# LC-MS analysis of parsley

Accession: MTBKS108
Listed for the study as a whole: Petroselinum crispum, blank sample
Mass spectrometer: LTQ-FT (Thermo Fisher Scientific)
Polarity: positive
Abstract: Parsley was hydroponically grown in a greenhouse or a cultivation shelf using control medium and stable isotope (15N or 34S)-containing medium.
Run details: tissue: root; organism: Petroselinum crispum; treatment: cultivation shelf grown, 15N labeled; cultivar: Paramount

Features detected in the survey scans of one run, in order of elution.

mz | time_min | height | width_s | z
614.2966 | 89.89 | 3.1e4 | 28 | -
401.1958 | 89.92 | 3.6e4 | 20 | 1
691.0715 | 89.92 | 2.6e4 | 17 | -
395.1959 | 90.03 | 3.0e4 | 21 | -
614.2692 | 90.05 | 3.0e4 | 13 | -
691.0437 | 90.05 | 2.6e4 | 8 | -
552.8398 | 90.05 | 2.6e4 | 15 | -
811.4114 | 90.11 | 9.3e4 | 18 | 1
303.2082 | 90.35 | 3.1e4 | 17 | 1
552.8606 | 90.35 | 2.7e4 | 18 | -
614.3021 | 90.38 | 2.8e4 | 15 | -
614.2807 | 90.46 | 4.6e4 | 23 | -
835.6370 | 90.49 | 8.6e4 | 23 | 1
552.8544 | 90.49 | 4.1e4 | 20 | -
193.0856 | 90.49 | 3.1e4 | 25 | -
502.5963 | 90.49 | 2.7e4 | 20 | -
552.8303 | 90.52 | 3.1e4 | 16 | -
193.0859 | 90.57 | 4.8e4 | 15 | -
614.2871 | 90.60 | 4.7e4 | 19 | -
691.0636 | 90.60 | 4.2e4 | 23 | -
691.0725 | 90.68 | 3.0e4 | 12 | -
841.4212 | 90.74 | 8.6e4 | 20 | 1
614.2967 | 90.74 | 3.2e4 | 9 | -
552.8688 | 90.74 | 3.1e4 | 9 | -
691.0813 | 90.74 | 2.9e4 | 9 | -
614.2801 | 90.83 | 3.4e4 | 14 | -
691.0594 | 90.87 | 3.1e4 | 8 | -
614.2868 | 90.93 | 3.3e4 | 10 | -
691.0697 | 90.93 | 2.9e4 | 10 | -
282.2791 | 90.96 | 3.9e4 | 26 | -
619.4253 | 91.06 | 7.9e4 | 20 | 1
327.2713 | 91.06 | 5.7e4 | 24 | -
614.3138 | 91.09 | 3.0e4 | 16 | -
691.0998 | 91.09 | 2.5e4 | 20 | -
691.0926 | 91.13 | 2.6e4 | 16 | -
763.4319 | 91.16 | 3.1e4 | 16 | 1
691.0793 | 91.23 | 2.9e4 | 12 | -
621.4047 | 91.40 | 4.4e4 | 21 | 1
552.8688 | 91.40 | 2.8e4 | 38 | -
614.2904 | 91.54 | 3.2e4 | 20 | -
810.4151 | 91.54 | 2.8e4 | 20 | -
614.2799 | 91.57 | 2.8e4 | 14 | -
691.0608 | 91.57 | 2.5e4 | 16 | -
473.2534 | 91.67 | 7.7e4 | 20 | 1
763.4320 | 91.67 | 2.6e4 | 26 | 1
552.8655 | 91.74 | 2.6e4 | 31 | -
637.4364 | 91.78 | 2.6e4 | 25 | 1
282.2791 | 91.88 | 2.9e4 | 25 | -
614.3091 | 92.05 | 2.9e4 | 13 | -
691.0868 | 92.09 | 2.6e4 | 27 | -
536.3794 | 92.12 | 3.0e4 | 21 | 1
614.2873 | 92.23 | 2.8e4 | 15 | -
614.3140 | 92.26 | 3.4e4 | 15 | -
691.1018 | 92.26 | 2.8e4 | 13 | -
552.8852 | 92.26 | 2.7e4 | 13 | -
614.3010 | 92.40 | 3.7e4 | 17 | -
691.0866 | 92.40 | 3.3e4 | 29 | -
552.8736 | 92.40 | 3.0e4 | 29 | -
505.2220 | 92.40 | 2.5e4 | 17 | 1
327.2714 | 92.54 | 5.7e4 | 173 | -
674.5179 | 92.58 | 4.7e4 | 19 | 1
614.3038 | 92.65 | 3.0e4 | 8 | -
475.3760 | 92.78 | 4.2e4 | 26 | 1
614.3290 | 92.78 | 3.1e4 | 12 | -
552.8972 | 92.78 | 2.6e4 | 14 | -
386.2326 | 92.82 | 2.6e4 | 22 | 1
473.2534 | 92.95 | 7.4e4 | 21 | 1
621.4046 | 92.98 | 4.3e4 | 23 | 1
619.4255 | 93.01 | 5.3e4 | 17 | 1
614.3183 | 93.01 | 3.3e4 | 13 | -
691.1095 | 93.01 | 2.9e4 | 15 | -
614.3074 | 93.17 | 3.1e4 | 13 | -
614.2944 | 93.27 | 2.9e4 | 7 | -
614.3299 | 93.33 | 3.2e4 | 15 | -
193.0851 | 93.33 | 2.7e4 | 11 | -
827.4061 | 93.38 | 2.6e4 | 36 | -
614.3125 | 93.43 | 3.3e4 | 47 | -
691.0981 | 93.43 | 2.8e4 | 36 | -
552.8829 | 93.43 | 2.8e4 | 47 | -
429.1309 | 93.48 | 8.3e4 | 21 | 1
803.3252 | 93.51 | 4.3e4 | 18 | 1
193.0852 | 93.51 | 4.3e4 | 20 | 1
413.1570 | 93.54 | 9.7e4 | 20 | 1
193.0859 | 93.54 | 6.8e4 | 20 | 1
614.3226 | 93.56 | 3.5e4 | 29 | -
552.8924 | 93.56 | 3.2e4 | 32 | -
387.2141 | 93.78 | 2.8e4 | 19 | 1
621.4048 | 93.87 | 4.8e4 | 24 | 1
691.0857 | 93.91 | 2.6e4 | 12 | -
614.2871 | 94.12 | 2.7e4 | 21 | -
691.1147 | 94.26 | 2.6e4 | 15 | -
552.8957 | 94.26 | 2.6e4 | 15 | -
614.3278 | 94.29 | 3.1e4 | 15 | -
614.3072 | 94.43 | 3.5e4 | 23 | -
327.2714 | 94.57 | 6.8e4 | 84 | -
552.8778 | 94.60 | 3.1e4 | 23 | -
614.3152 | 94.71 | 3.2e4 | 8 | -
552.8854 | 94.71 | 2.8e4 | 8 | -
327.2147 | 94.80 | 4.2e4 | 7 | -
614.2995 | 94.83 | 4.0e4 | 14 | -
552.8710 | 94.83 | 3.4e4 | 22 | -
691.0838 | 94.83 | 3.3e4 | 16 | -
467.3309 | 94.92 | 3.4e4 | 16 | 1
614.3427 | 94.95 | 3.4e4 | 13 | -
527.3522 | 94.95 | 2.9e4 | 16 | 1
628.3999 | 94.95 | 2.7e4 | 16 | 1
614.3203 | 95.04 | 3.8e4 | 14 | -
691.1134 | 95.07 | 3.2e4 | 18 | -
552.8907 | 95.07 | 3.1e4 | 18 | -
431.2557 | 95.07 | 2.6e4 | 19 | 1
552.9010 | 95.10 | 3.0e4 | 11 | -
391.2631 | 95.13 | 4.5e4 | 19 | 1
552.8585 | 95.36 | 3.1e4 | 6 | -
614.3117 | 95.46 | 3.2e4 | 6 | -
691.0691 | 95.53 | 3.3e4 | 12 | -
561.3974 | 95.53 | 2.8e4 | 42 | 1
285.1849 | 95.59 | 3.9e4 | 24 | 1
614.3125 | 95.69 | 3.3e4 | 12 | -
552.8825 | 95.69 | 2.9e4 | 16 | -
691.0952 | 95.72 | 2.9e4 | 18 | -
552.8585 | 95.79 | 3.2e4 | 29 | -
614.2958 | 95.86 | 3.8e4 | 42 | -
691.0811 | 95.86 | 3.2e4 | 49 | -
552.8680 | 95.86 | 3.2e4 | 23 | -
614.2844 | 95.93 | 2.6e4 | 17 | -
327.2714 | 96.07 | 7.2e4 | 169 | 1
552.8873 | 96.24 | 2.9e4 | 22 | -
614.3061 | 96.31 | 3.9e4 | 20 | -
552.8778 | 96.31 | 3.1e4 | 33 | -
326.2113 | 96.37 | 4.0e4 | 22 | 1
691.0750 | 96.37 | 2.9e4 | 14 | -
326.2114 | 96.47 | 4.6e4 | 12 | 1
691.0888 | 96.51 | 3.5e4 | 24 | -
614.2777 | 96.54 | 3.3e4 | 6 | -
691.0549 | 96.54 | 2.9e4 | 6 | -
552.8516 | 96.54 | 2.8e4 | 8 | -
614.2934 | 96.61 | 3.9e4 | 33 | -
552.8660 | 96.61 | 3.4e4 | 33 | -
691.0694 | 96.88 | 3.2e4 | 23 | -
379.2398 | 96.92 | 2.9e4 | 19 | -
552.8702 | 96.99 | 3.9e4 | 19 | -
781.4013 | 97.06 | 4.6e4 | 19 | 1
614.3109 | 97.06 | 4.2e4 | 20 | -
691.0992 | 97.06 | 3.6e4 | 20 | -
552.8782 | 97.06 | 3.6e4 | 19 | -
603.3943 | 97.09 | 5.7e4 | 26 | 1
667.6070 | 97.09 | 3.4e4 | 30 | 1
614.2777 | 97.16 | 3.7e4 | 10 | -
552.8514 | 97.16 | 3.1e4 | 8 | -
555.4199 | 97.23 | 7.2e4 | 14 | 1
614.2933 | 97.26 | 4.8e4 | 28 | -
811.4120 | 97.26 | 2.6e4 | 21 | 1
552.8662 | 97.38 | 4.2e4 | 15 | -
572.4100 | 97.38 | 2.8e4 | 17 | 1
502.6071 | 97.38 | 2.6e4 | 15 | -
531.3834 | 97.41 | 8.1e4 | 17 | 1
877.5984 | 97.41 | 5.7e4 | 13 | 1
691.0793 | 97.41 | 4.0e4 | 29 | -
944.7167 | 97.41 | 3.9e4 | 17 | 1
817.5774 | 97.41 | 2.5e4 | 9 | 1
632.4313 | 97.44 | 5.2e4 | 17 | 1
471.3623 | 97.44 | 5.0e4 | 15 | 1
489.3729 | 97.44 | 2.8e4 | 17 | 1
286.2165 | 97.44 | 2.7e4 | 19 | 1
389.2476 | 97.44 | 2.5e4 | 15 | -
502.6156 | 97.57 | 2.5e4 | 25 | -
614.3036 | 97.60 | 4.1e4 | 32 | -
614.3105 | 97.63 | 4.0e4 | 25 | -
552.8777 | 97.63 | 3.5e4 | 17 | -
691.0912 | 97.63 | 3.4e4 | 34 | -
329.1594 | 97.66 | 2.9e4 | 9 | 1
425.2147 | 97.69 | 8.4e4 | 19 | -
441.1886 | 97.69 | 2.6e4 | 19 | -
361.2220 | 97.69 | 2.5e4 | 19 | 1
403.2327 | 97.73 | 8.5e4 | 21 | 1
552.8847 | 97.73 | 3.0e4 | 25 | -
614.3332 | 97.76 | 3.4e4 | 18 | -
681.4264 | 97.76 | 3.2e4 | 31 | 1
329.1594 | 97.76 | 2.7e4 | 8 | 1
614.3259 | 97.89 | 4.2e4 | 24 | -
552.8917 | 97.89 | 3.2e4 | 22 | -
691.1078 | 97.89 | 2.9e4 | 17 | -
803.3857 | 97.93 | 6.4e4 | 21 | 1
614.2957 | 98.07 | 2.9e4 | 13 | -
691.0818 | 98.07 | 2.5e4 | 13 | -
614.3142 | 98.17 | 3.6e4 | 8 | -
552.8844 | 98.17 | 3.0e4 | 6 | -
614.3214 | 98.24 | 4.2e4 | 10 | -
552.8911 | 98.24 | 3.4e4 | 19 | -
600.4179 | 98.38 | 4.5e4 | 19 | 1
489.2274 | 98.45 | 6.2e4 | 16 | 1
552.8789 | 98.45 | 3.4e4 | 15 | -
614.2749 | 98.55 | 3.4e4 | 12 | -
691.0582 | 98.55 | 2.9e4 | 18 | -
552.8476 | 98.55 | 2.8e4 | 14 | -
614.2899 | 98.59 | 3.8e4 | 10 | -
552.8630 | 98.59 | 3.3e4 | 10 | -
691.0764 | 98.62 | 3.3e4 | 12 | -
614.3056 | 98.69 | 3.8e4 | 24 | -
691.0908 | 98.69 | 3.3e4 | 16 | -
552.8786 | 98.69 | 3.1e4 | 8 | -
691.1044 | 98.79 | 2.8e4 | 12 | -
619.4396 | 98.99 | 3.1e4 | 40 | -
614.2926 | 99.09 | 3.2e4 | 14 | -
691.0821 | 99.09 | 2.9e4 | 10 | -
614.3198 | 99.26 | 4.2e4 | 14 | -
691.1062 | 99.26 | 3.7e4 | 30 | -
552.8899 | 99.29 | 3.5e4 | 8 | -
1286.1688 | 99.35 | 6.9e4 | 37 | 1
552.8823 | 99.35 | 6.8e4 | 19 | -
502.6214 | 99.35 | 4.4e4 | 18 | -
789.8180 | 99.35 | 3.9e4 | 15 | -
952.8449 | 99.38 | 6.8e4 | 30 | -
327.2713 | 99.38 | 6.1e4 | 16 | 1
599.4094 | 99.38 | 4.9e4 | 28 | 1
663.3790 | 99.38 | 3.3e4 | 16 | 1
369.1696 | 99.38 | 3.1e4 | 12 | -
657.5667 | 99.41 | 4.6e4 | 30 | 1
443.3314 | 99.41 | 3.8e4 | 12 | -
502.5977 | 99.41 | 2.8e4 | 9 | -
789.7859 | 99.41 | 2.8e4 | 15 | -
310.2357 | 99.41 | 2.8e4 | 10 | -
394.9019 | 99.41 | 2.6e4 | 9 | -
644.5915 | 99.44 | 9.3e4 | 24 | 1
1120.6115 | 99.44 | 5.1e4 | 32 | -
1122.3595 | 99.44 | 4.6e4 | 32 | -
668.5983 | 99.44 | 2.8e4 | 24 | -
233.0445 | 99.44 | 2.7e4 | 14 | -
614.3005 | 99.47 | 8.2e4 | 22 | -
552.8721 | 99.47 | 7.0e4 | 22 | -
614.7408 | 99.47 | 6.1e4 | 39 | -
1124.1129 | 99.47 | 4.7e4 | 36 | -
677.0227 | 99.47 | 4.7e4 | 34 | -
747.0887 | 99.47 | 4.4e4 | 39 | -
1382.1232 | 99.47 | 4.4e4 | 15 | -
1127.6370 | 99.47 | 4.3e4 | 30 | -
502.6119 | 99.47 | 4.3e4 | 10 | -
675.7507 | 99.47 | 4.2e4 | 36 | -
286.2162 | 99.47 | 3.6e4 | 17 | -
846.0719 | 99.47 | 3.5e4 | 36 | -
394.9130 | 99.47 | 3.2e4 | 30 | -
563.8351 | 99.47 | 3.2e4 | 37 | -
518.0905 | 99.47 | 3.0e4 | 34 | -
425.2895 | 99.47 | 2.5e4 | 18 | -
269.2092 | 99.49 | 1.0e5 | 12 | -
691.0852 | 99.49 | 7.3e4 | 17 | -
923.7080 | 99.49 | 6.5e4 | 15 | 1
612.6467 | 99.49 | 5.4e4 | 37 | -
494.3783 | 99.49 | 5.3e4 | 13 | 1
789.8090 | 99.49 | 4.8e4 | 20 | -
518.8378 | 99.49 | 4.5e4 | 34 | -
682.5349 | 99.49 | 4.2e4 | 13 | 1
613.6918 | 99.49 | 3.4e4 | 32 | -
1105.7146 | 99.49 | 3.3e4 | 15 | -
921.4351 | 99.49 | 3.2e4 | 13 | -
1348.9178 | 99.49 | 3.2e4 | 10 | -
841.1259 | 99.49 | 2.9e4 | 32 | -
481.7788 | 99.49 | 2.9e4 | 37 | -
757.5746 | 99.49 | 2.8e4 | 12 | -
559.4505 | 99.49 | 2.8e4 | 36 | -
479.8508 | 99.49 | 2.8e4 | 39 | -
1353.9972 | 99.49 | 2.8e4 | 13 | -
1343.8802 | 99.49 | 2.7e4 | 17 | -
282.2791 | 99.52 | 8.4e4 | 34 | 1
1009.8199 | 99.52 | 8.3e4 | 17 | 1
519.2122 | 99.52 | 5.8e4 | 37 | -
372.3291 | 99.52 | 5.5e4 | 24 | -
1095.9334 | 99.52 | 5.4e4 | 18 | 1
679.5240 | 99.52 | 5.1e4 | 15 | -
801.6586 | 99.52 | 4.6e4 | 15 | 1
680.5269 | 99.52 | 4.5e4 | 13 | -
748.6435 | 99.52 | 4.5e4 | 41 | -
562.0731 | 99.52 | 4.5e4 | 46 | -
941.7174 | 99.52 | 3.8e4 | 13 | 1
614.2757 | 99.52 | 3.1e4 | 15 | -
552.8521 | 99.52 | 2.8e4 | 13 | -
483.0728 | 99.52 | 2.7e4 | 37 | -
562.9526 | 99.55 | 7.7e4 | 37 | -
964.8258 | 99.55 | 6.9e4 | 37 | -
843.0972 | 99.55 | 6.8e4 | 37 | -
750.2049 | 99.55 | 6.4e4 | 39 | -
561.1961 | 99.55 | 5.9e4 | 36 | -
516.9736 | 99.55 | 5.5e4 | 45 | 2
560.3219 | 99.55 | 5.5e4 | 36 | -
481.1345 | 99.55 | 4.9e4 | 36 | -
518.4638 | 99.55 | 4.5e4 | 36 | -
190.0499 | 99.55 | 3.6e4 | 28 | -
610.5670 | 99.55 | 3.4e4 | 34 | -
845.0778 | 99.55 | 3.3e4 | 39 | -
483.7224 | 99.55 | 2.9e4 | 37 | -
482.1018 | 99.55 | 2.7e4 | 37 | -
519.5871 | 99.55 | 2.7e4 | 39 | 2
615.7932 | 99.55 | 2.7e4 | 32 | -
564.7202 | 99.55 | 2.6e4 | 30 | -
480.4918 | 99.55 | 2.6e4 | 37 | -
614.2880 | 99.58 | 8.6e4 | 18 | -
391.2842 | 99.58 | 8.5e4 | 30 | -
691.0705 | 99.58 | 7.6e4 | 18 | -
552.8613 | 99.58 | 6.7e4 | 17 | -
967.4208 | 99.58 | 6.6e4 | 34 | -
756.5714 | 99.58 | 4.6e4 | 17 | -
673.2215 | 99.58 | 4.2e4 | 37 | -
502.6047 | 99.58 | 4.2e4 | 20 | -
1027.8309 | 99.58 | 3.7e4 | 17 | 1
839.1635 | 99.58 | 3.3e4 | 41 | -
394.9075 | 99.58 | 2.7e4 | 18 | -
674.4838 | 99.58 | 2.7e4 | 32 | -
966.1216 | 99.58 | 2.6e4 | 43 | -
327.2713 | 99.60 | 5.7e4 | 14 | -
653.5719 | 99.60 | 5.3e4 | 26 | 1
616.5120 | 99.60 | 4.1e4 | 26 | -
1250.1477 | 99.63 | 3.6e4 | 32 | 1
951.8419 | 99.66 | 1.0e5 | 30 | -
614.3095 | 99.66 | 8.4e4 | 12 | -
552.8811 | 99.66 | 7.3e4 | 11 | -
691.0945 | 99.66 | 6.9e4 | 32 | -
502.6205 | 99.66 | 4.8e4 | 11 | -
394.9183 | 99.66 | 3.5e4 | 16 | -
569.4350 | 99.66 | 3.1e4 | 12 | 1
425.2957 | 99.66 | 2.8e4 | 34 | -
921.4499 | 99.66 | 2.7e4 | 15 | -
368.5906 | 99.66 | 2.6e4 | 18 | -
596.5796 | 99.66 | 2.6e4 | 23 | -
392.2874 | 99.66 | 2.6e4 | 28 | -
881.7204 | 99.66 | 2.5e4 | 14 | 1
614.3210 | 99.72 | 6.3e4 | 12 | -
552.8902 | 99.72 | 5.2e4 | 10 | -
581.4567 | 99.75 | 2.6e4 | 13 | 1
552.8652 | 99.82 | 3.5e4 | 13 | -
614.2794 | 99.88 | 2.9e4 | 10 | -
962.8474 | 99.98 | 9.7e4 | 27 | 1
614.2717 | 100.05 | 3.7e4 | 10 | -
552.8471 | 100.05 | 3.3e4 | 21 | -
705.4526 | 100.11 | 4.3e4 | 14 | 1
475.3938 | 100.15 | 6.1e4 | 12 | 1
614.3086 | 100.15 | 5.7e4 | 12 | -
552.8791 | 100.15 | 4.6e4 | 6 | -
327.2714 | 100.18 | 3.3e4 | 11 | -
789.8167 | 100.18 | 2.9e4 | 10 | -
765.4065 | 100.21 | 3.0e4 | 9 | 1
328.2846 | 100.21 | 2.9e4 | 17 | -
502.6002 | 100.21 | 2.8e4 | 19 | -
614.2886 | 100.24 | 5.9e4 | 7 | -
552.8595 | 100.24 | 4.7e4 | 13 | -
789.7926 | 100.24 | 2.8e4 | 23 | -
449.2901 | 100.24 | 2.8e4 | 9 | -
1382.0942 | 100.24 | 2.7e4 | 11 | -
556.4002 | 100.27 | 6.3e4 | 13 | 1
552.8694 | 100.30 | 6.0e4 | 31 | -
502.6130 | 100.30 | 3.9e4 | 41 | -
502.6068 | 100.33 | 3.3e4 | 13 | -
614.2782 | 100.36 | 4.5e4 | 15 | -
691.0581 | 100.36 | 3.9e4 | 19 | -
832.4667 | 100.39 | 6.5e4 | 12 | 1
804.4355 | 100.39 | 5.2e4 | 12 | 1
971.5096 | 100.39 | 3.6e4 | 10 | 1
787.4083 | 100.39 | 3.0e4 | 8 | 1
955.5358 | 100.39 | 2.9e4 | 10 | 1
834.6165 | 100.39 | 2.7e4 | 23 | 1
407.2583 | 100.39 | 2.6e4 | 16 | -
516.3688 | 100.42 | 3.5e4 | 12 | 1
598.4025 | 100.42 | 2.8e4 | 10 | -
411.2427 | 100.47 | 5.9e4 | 12 | 1
789.8067 | 100.47 | 3.6e4 | 25 | -
614.3031 | 100.50 | 6.8e4 | 21 | -
620.4449 | 100.50 | 2.7e4 | 12 | -
434.2453 | 100.56 | 6.7e4 | 17 | -
691.0812 | 100.56 | 6.1e4 | 31 | -
394.9083 | 100.56 | 2.7e4 | 38 | -
790.5900 | 100.56 | 2.6e4 | 31 | 1
614.2914 | 100.59 | 7.0e4 | 15 | -
538.3893 | 100.59 | 5.2e4 | 10 | 1
327.2714 | 100.59 | 3.3e4 | 27 | -
691.0694 | 100.62 | 6.2e4 | 12 | -
789.7889 | 100.62 | 3.6e4 | 14 | -
435.2485 | 100.66 | 2.6e4 | 15 | -
691.0924 | 100.69 | 5.6e4 | 29 | -
552.8777 | 100.69 | 5.3e4 | 27 | -
614.4843 | 100.69 | 2.7e4 | 22 | -
467.2796 | 100.72 | 3.3e4 | 15 | 1
287.2134 | 100.75 | 3.8e4 | 8 | -
599.4992 | 100.78 | 3.2e4 | 11 | -
637.4370 | 100.78 | 2.7e4 | 11 | -
614.2760 | 100.81 | 7.7e4 | 17 | -
440.3161 | 100.81 | 6.7e4 | 10 | 1
691.0570 | 100.81 | 6.4e4 | 15 | -
552.8447 | 100.81 | 6.1e4 | 21 | -
447.2298 | 100.81 | 5.9e4 | 12 | 1
591.4307 | 100.81 | 4.9e4 | 25 | 1
502.5903 | 100.81 | 4.0e4 | 12 | -
287.2137 | 100.81 | 4.0e4 | 7 | -
789.7743 | 100.81 | 3.9e4 | 17 | -
431.2558 | 100.81 | 3.7e4 | 10 | 1
1382.0629 | 100.81 | 3.5e4 | 10 | -
394.8952 | 100.81 | 3.0e4 | 14 | -
460.7090 | 100.81 | 2.6e4 | 10 | -
368.5691 | 100.81 | 2.5e4 | 12 | -
892.5739 | 100.84 | 6.1e4 | 9 | 1
207.1011 | 100.84 | 4.7e4 | 14 | -
552.8358 | 100.84 | 4.6e4 | 7 | -
